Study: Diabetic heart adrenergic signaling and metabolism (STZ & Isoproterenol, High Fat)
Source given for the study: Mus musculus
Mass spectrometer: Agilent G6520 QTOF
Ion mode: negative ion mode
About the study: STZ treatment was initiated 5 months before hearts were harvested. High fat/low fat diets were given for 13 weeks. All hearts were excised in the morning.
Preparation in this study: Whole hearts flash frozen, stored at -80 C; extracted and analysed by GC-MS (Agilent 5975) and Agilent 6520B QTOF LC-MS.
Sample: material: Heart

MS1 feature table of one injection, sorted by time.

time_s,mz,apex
1580,484.216,7.8e2
1580,417.241,7.4e2
1581,249.024,8.6e2
1581,348.132,7.3e2
1582,430.224,1.1e3
1582,313.896,7.5e2
1583,365.870,1.0e3
1583,523.249,8.0e2
1583,420.208,7.4e2
1583,506.242,7.2e2
1584,490.252,1.2e3
1584,532.273,1.1e3
1584,484.226,1.0e3
1584,498.225,8.1e2
1584,580.295,7.5e2
1585,557.273,1.2e3
1585,519.267,1.0e3
1585,546.271,9.5e2
1585,595.295,8.3e2
1585,495.247,8.1e2
1586,707.340,1.3e3
1586,543.271,1.3e3
1586,274.037,1.1e3
1586,361.172,1.1e3
1586,176.917,9.7e2
1587,499.254,1.3e3
1587,606.307,1.3e3
1587,623.319,1.2e3
1587,566.290,1.1e3
1587,528.246,1.1e3
1587,597.304,9.5e2
1588,646.316,1.3e3
1588,622.314,1.1e3
1588,549.265,1.1e3
1588,558.273,1.1e3
1588,543.261,1.1e3
1588,253.004,9.4e2
1588,708.332,9.1e2
1588,580.281,8.0e2
1588,778.370,7.0e2
1589,577.270,1.2e3
1589,544.269,1.2e3
1589,628.292,1.2e3
1589,779.372,1.1e3
1589,563.302,1.0e3
1589,594.291,9.5e2
1589,576.275,9.4e2
1589,612.286,8.4e2
1589,569.254,7.4e2
1589,540.262,6.9e2
1590,660.323,1.3e3
1590,470.238,1.3e3
1590,649.332,1.3e3
1590,472.231,1.2e3
1590,630.311,1.2e3
1590,541.265,1.1e3
1590,587.289,1.0e3
1590,610.301,1.0e3
1590,748.349,9.9e2
1590,782.369,9.9e2
1590,573.293,9.8e2
1590,571.260,9.1e2
1590,511.264,8.7e2
1590,522.260,7.3e2
1590,388.116,7.1e2
1591,751.340,1.3e3
1591,690.330,1.3e3
1591,704.351,1.2e3
1591,726.338,1.2e3
1591,579.298,1.2e3
1591,546.287,1.2e3
1591,855.402,1.2e3
1591,648.303,1.2e3
1591,627.306,1.2e3
1591,588.297,1.1e3
1591,601.291,1.1e3
1591,641.302,1.1e3
1591,796.376,1.0e3
1591,761.368,9.7e2
1591,471.235,9.5e2
1591,652.315,9.5e2
1591,759.344,9.5e2
1591,668.318,9.1e2
1592,642.310,1.3e3
1592,837.391,1.3e3
1592,603.301,1.3e3
1592,694.318,1.2e3
1592,747.338,1.1e3
1592,839.394,1.1e3
1592,732.348,1.1e3
1592,733.337,1.1e3
1592,788.364,1.0e3
1592,744.356,1.0e3
1592,419.231,1.0e3
1592,746.348,9.7e2
1592,821.371,9.7e2
1592,550.105,9.5e2
1592,521.262,9.5e2
1592,828.373,9.1e2
1592,616.311,8.9e2
1592,547.279,8.7e2
1592,595.285,8.6e2
1593,724.336,1.2e3
1593,827.381,1.2e3
1593,638.310,1.2e3
1593,857.385,1.2e3
1593,761.354,1.2e3
1593,583.304,1.1e3
1593,641.313,1.1e3
1593,762.367,1.1e3
1593,830.377,1.0e3
1593,696.324,1.0e3
1593,825.369,8.1e2
1594,786.351,1.2e3
1594,688.332,1.2e3
1594,610.313,1.2e3
1594,829.384,1.1e3
1594,875.385,1.1e3
1594,820.361,1.0e3
1594,871.399,9.9e2
1594,818.381,9.8e2
1594,365.208,9.2e2
1594,800.373,9.1e2
1594,840.380,8.8e2
1594,177.027,8.7e2
1594,895.424,8.1e2
1594,525.287,8.0e2
1594,899.399,7.4e2
1595,745.342,1.3e3
1595,774.350,1.3e3
1595,790.332,1.2e3
1595,810.376,1.1e3
1595,770.357,1.0e3
1595,347.075,1.0e3
1595,865.390,1.0e3
1595,891.401,9.7e2
1595,602.309,9.6e2
1595,778.356,9.5e2
1595,734.339,9.3e2
1595,838.384,9.0e2
1595,804.349,8.9e2
1595,414.234,8.9e2
1595,859.396,8.6e2
1595,927.426,8.1e2
1595,511.274,7.5e2
1595,981.411,7.3e2
1595,930.406,7.2e2
1596,530.293,1.3e3
1596,731.327,1.3e3
1596,625.326,1.3e3
1596,815.359,1.3e3
1596,705.330,1.3e3
1596,873.407,1.2e3
1596,629.322,1.1e3
1596,744.370,1.0e3
1596,750.333,1.0e3
1596,850.384,9.9e2
1596,967.428,8.9e2
1596,514.264,8.8e2
1596,533.295,8.7e2
1596,804.363,8.1e2
1596,836.376,7.6e2
1596,860.383,7.1e2
1597,747.350,1.2e3
1597,548.277,1.2e3
1597,801.353,1.2e3
1597,909.412,1.2e3
1597,903.401,1.2e3
1597,885.388,1.2e3
1597,805.332,1.1e3
1597,748.324,1.1e3
1597,465.247,1.1e3
1597,658.319,1.0e3
1597,901.410,1.0e3
1597,867.396,9.9e2
1597,931.410,9.3e2
1597,967.412,8.9e2
1597,834.374,8.7e2
1597,874.395,8.0e2
1597,852.396,7.9e2
1598,446.244,1.2e3
1598,418.225,1.2e3
1598,893.394,1.1e3
1598,803.343,1.1e3
1598,250.967,1.0e3
1598,776.332,9.9e2
1598,832.363,9.6e2
1598,547.289,9.3e2
1598,538.293,8.6e2
1599,391.229,1.2e3
1599,821.354,1.2e3
1599,712.322,1.2e3
1599,859.375,1.1e3
1599,814.371,1.1e3
1599,965.422,1.0e3
1599,863.376,9.6e2
1599,921.392,9.3e2
1599,941.411,9.0e2
1599,601.311,8.7e2
1599,846.365,8.7e2
1599,392.219,8.2e2
1599,808.355,7.8e2
1599,802.345,7.0e2
1599,940.407,6.9e2
1599,1003.422,6.7e2
1600,883.389,1.3e3
1600,304.155,1.2e3
1600,431.245,1.1e3
1600,406.228,1.1e3
1600,851.362,9.9e2
1600,176.916,9.5e2
1600,742.378,9.0e2
1600,261.115,7.9e2
1601,492.295,1.1e3
1601,464.255,9.5e2
1601,564.316,8.4e2
1601,506.271,8.2e2
1602,274.039,1.3e3
1602,530.299,1.3e3
1602,499.252,1.2e3
1602,486.240,1.0e3
1602,610.323,9.7e2
1602,457.264,9.3e2
1602,911.394,9.3e2
1602,294.872,8.7e2
1602,621.310,8.3e2
1602,321.177,8.1e2
1602,599.313,7.5e2
1602,497.244,6.8e2
1603,253.005,1.2e3
1603,849.384,1.2e3
1603,681.342,1.1e3
1603,730.342,9.0e2
1603,134.963,7.6e2
1604,502.249,9.0e2
1604,887.382,9.0e2
1604,436.252,8.7e2
1604,620.317,8.4e2
1604,437.259,7.7e2
1605,811.368,1.1e3
1605,414.231,1.0e3
1605,474.256,1.0e3
1605,828.965,7.9e2
1605,444.108,7.6e2
1606,364.219,1.2e3
1606,349.055,1.2e3
1606,420.234,9.9e2
1606,196.981,7.9e2
1606,270.886,7.8e2
1606,728.337,7.5e2
1606,693.332,7.2e2
1607,452.977,1.1e3
1607,289.893,1.0e3
1607,717.362,9.8e2
1607,510.112,9.2e2
1607,636.193,8.1e2
1608,347.192,1.3e3
1608,565.089,1.1e3
1608,657.313,8.2e2
1608,195.896,8.1e2
1608,686.352,8.0e2
1608,730.351,7.3e2
1608,430.230,7.0e2
1609,608.350,1.1e3
1609,525.305,1.0e3
1609,117.029,1.0e3
1609,938.952,8.8e2
1609,653.336,8.6e2
1610,419.241,1.3e3
1610,259.959,7.7e2
1610,712.316,7.2e2
1610,294.876,6.8e2
1611,505.264,1.3e3
1611,318.128,1.0e3
1611,470.233,9.8e2
1611,639.295,9.4e2
1611,605.310,7.0e2
1612,361.168,1.0e3
1612,314.887,1.0e3
1612,593.309,8.3e2
1612,223.014,8.0e2
1612,610.315,8.0e2
1612,695.316,7.6e2
1612,227.184,6.8e2
1613,289.895,1.1e3
1613,436.264,8.8e2
1613,485.247,8.8e2
1613,209.055,7.2e2
1614,365.205,1.3e3
1614,192.058,1.2e3
1614,239.047,9.7e2
1614,437.267,9.3e2
1614,664.327,7.4e2
1615,344.964,8.2e2
1615,290.049,7.3e2
1616,274.037,1.1e3
1616,347.190,1.0e3
1616,177.027,9.7e2
1616,474.263,9.6e2
1616,938.962,7.3e2
1616,493.265,6.7e2
1617,318.133,1.0e3
1617,338.879,9.8e2
1617,458.198,9.2e2
1618,467.114,1.2e3
1618,294.873,8.0e2
1618,291.083,7.7e2
1619,321.059,1.1e3
1619,499.260,9.3e2
1619,529.263,9.1e2
1619,297.809,7.8e2
1619,645.330,6.8e2
1620,513.263,1.2e3
1620,505.252,9.9e2
1620,276.917,9.2e2
1620,649.187,9.1e2
1620,436.255,7.4e2
1620,338.874,7.1e2
1621,185.141,1.1e3
1621,346.093,1.1e3
1622,423.025,9.5e2
1622,98.945,8.7e2
1622,697.319,8.5e2
1622,321.181,7.2e2
1623,431.246,7.0e2
1623,681.338,6.9e2
1623,793.329,6.9e2
1623,485.251,6.9e2
1624,110.993,1.1e3
1624,450.277,1.0e3
1624,563.326,8.4e2
1624,530.287,7.9e2
1624,531.261,7.3e2
1624,636.173,6.9e2
1625,520.278,7.1e2
1626,474.249,8.9e2
1626,1004.971,8.6e2
1626,671.316,7.9e2
1626,480.282,7.1e2
1626,478.280,7.0e2
1627,515.255,1.2e3
1628,476.301,1.1e3
1628,675.344,8.8e2
1628,418.230,8.7e2
1629,523.079,1.3e3
1629,729.331,9.2e2
1629,159.834,7.8e2
1629,230.969,7.3e2
1630,649.180,1.3e3
1630,444.217,1.3e3
1630,195.015,6.7e2
1631,176.884,1.3e3
1631,490.268,1.1e3
1631,260.905,1.0e3
1631,619.324,8.0e2
1631,565.302,7.1e2
1632,385.045,1.0e3
1632,261.112,8.8e2
1632,347.071,8.3e2
1632,938.952,7.8e2
1632,711.316,7.5e2
1632,984.955,7.0e2
1633,671.319,9.8e2
1633,587.084,7.8e2
1633,468.105,7.7e2
1634,472.235,7.3e2
1635,675.334,8.7e2
1635,446.241,8.4e2
1635,595.101,8.1e2
1635,565.297,7.7e2
1635,294.876,7.0e2
1636,637.321,9.1e2
1636,450.282,8.4e2
1636,230.905,8.1e2
1637,530.944,1.3e3
1637,249.022,1.1e3
1637,594.938,1.0e3
1637,223.016,9.9e2
1637,476.295,9.5e2
1637,502.257,7.4e2
1638,171.123,1.1e3
1638,445.268,1.1e3
1639,360.102,1.3e3
1639,428.122,1.2e3
1639,501.249,1.1e3
1639,171.128,9.3e2
1639,361.100,8.2e2
1639,581.053,8.2e2
1639,297.808,7.6e2
1639,253.006,7.5e2
1640,423.247,1.0e3
1640,365.208,1.0e3
1640,477.266,7.7e2
1641,581.043,1.2e3
1641,230.902,9.1e2
1642,311.098,1.3e3
1642,593.107,1.2e3
1642,505.243,9.1e2
1642,644.932,8.1e2
1642,518.122,7.4e2
